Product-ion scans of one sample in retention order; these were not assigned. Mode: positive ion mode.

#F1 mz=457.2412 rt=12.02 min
157.0579 12
205.1813 11
260.2952 13
266.1142 9
270.2964 9
319.1972 14
339.0455 8
340.2248 12
363.1978 19
367.2225 8
372.2662 70
375.0090 23
383.2397 38
385.3383 14
397.1385 62
398.1861 17
399.1880 18
401.3057 9
403.1717 8
411.3809 11
412.7961 9
425.4017 29
429.7929 9
434.3129 8
439.1436 100
440.1156 24
447.7288 10
448.7812 30

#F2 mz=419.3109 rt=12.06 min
71.0909 4
127.0774 44
149.0182 15
275.1382 100
293.1215 35
359.0339 6
382.9874 4
401.2175 26
402.1724 14
403.0819 6
410.8600 27

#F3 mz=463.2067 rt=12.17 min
128.9513 33
138.8271 27
310.3529 26
327.6592 27
354.1873 85
355.1892 100
452.7495 27

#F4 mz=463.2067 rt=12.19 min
179.1030 7
197.1408 13
307.3496 8
323.1887 7
341.1180 6
347.2904 9
354.1742 18
355.2202 16
363.1584 13
372.8704 9
382.9313 6
387.3049 12
392.8675 18
400.1058 9
400.8698 7
403.1215 9
404.0092 15
405.0688 33
407.1834 22
414.8313 8
417.3534 8
418.8661 9
430.9734 12
436.9720 7
444.7016 34
445.3622 82
446.1320 100
454.4090 13

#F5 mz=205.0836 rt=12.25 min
53.8985 5
119.0028 11
134.9077 34
147.0430 23
148.9929 100
159.1687 37
163.0210 13
163.9558 54
177.2137 17
188.0865 23

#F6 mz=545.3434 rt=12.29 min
145.8804 7
174.1367 7
193.0299 10
249.2196 10
261.0940 7
313.1545 13
343.0718 10
371.2528 9
373.2409 9
404.3373 8
408.9349 10
451.3588 8
460.9615 11
469.0498 12
482.7261 10
485.0898 61
486.2106 15
487.1872 23
489.2438 22
500.7228 7
509.3828 37
510.3615 17
515.3951 8
518.0301 11
522.5316 14
527.3887 100
528.3090 43
545.3367 44

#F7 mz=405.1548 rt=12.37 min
175.0130 6
231.0751 5
293.0304 24
349.0924 100

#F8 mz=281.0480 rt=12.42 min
105.0662 4
122.9961 6
137.1303 6
143.1667 6
147.1189 12
149.1031 13
151.1769 7
182.2169 5
196.2228 6
197.2352 7
207.0672 11
210.2570 9
216.1811 9
217.2004 5
221.2425 17
223.1663 8
225.1140 15
239.2950 6
245.3004 26
249.2724 7
263.3120 100
264.1351 11

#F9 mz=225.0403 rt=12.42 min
91.0534 5
105.0325 100
147.0424 8
166.9555 10
197.0930 5
207.1718 7
209.0262 23
211.0056 12

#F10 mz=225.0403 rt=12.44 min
105.0815 39
109.1335 4
147.0667 4
149.0457 5
165.1462 8
179.2288 19
189.1611 8
207.0477 60
208.9744 100
211.0920 7

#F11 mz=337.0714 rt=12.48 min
81.1101 7
111.0888 5
141.0583 10
153.1464 4
154.9553 7
159.0719 10
163.0041 7
174.9840 9
196.0825 6
219.0890 5
245.1655 6
248.8643 4
251.0525 4
259.1276 11
277.0478 7
279.1743 14
280.3508 5
291.3190 9
294.8766 9
301.2347 6
309.1665 20
309.9038 6
316.9463 6
319.2785 100
320.2135 14

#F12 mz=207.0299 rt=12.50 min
109.0581 14
123.0948 12
129.0101 64
131.1666 10
133.1544 28
149.0886 10
161.0809 37
164.0697 13
165.9818 15
171.0641 11
179.2033 13
189.1215 100
190.0874 6
193.0523 45
203.2316 7

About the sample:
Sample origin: Homo sapiens
Acquired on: LTQ Orbitrap Velos
Study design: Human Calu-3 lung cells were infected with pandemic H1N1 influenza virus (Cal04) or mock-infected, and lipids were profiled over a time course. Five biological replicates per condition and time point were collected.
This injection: material: cultured lung cells, lipid extract; time: 24 h; extract: MPLEx chloroform/methanol, organic phase (lipids); method: lipidomics LC-MS/MS, positive mode, C18 column, LTQ Orbitrap Velos; strain: Calu-3; treatment: pandemic H1N1 influenza virus (Cal04)
Title: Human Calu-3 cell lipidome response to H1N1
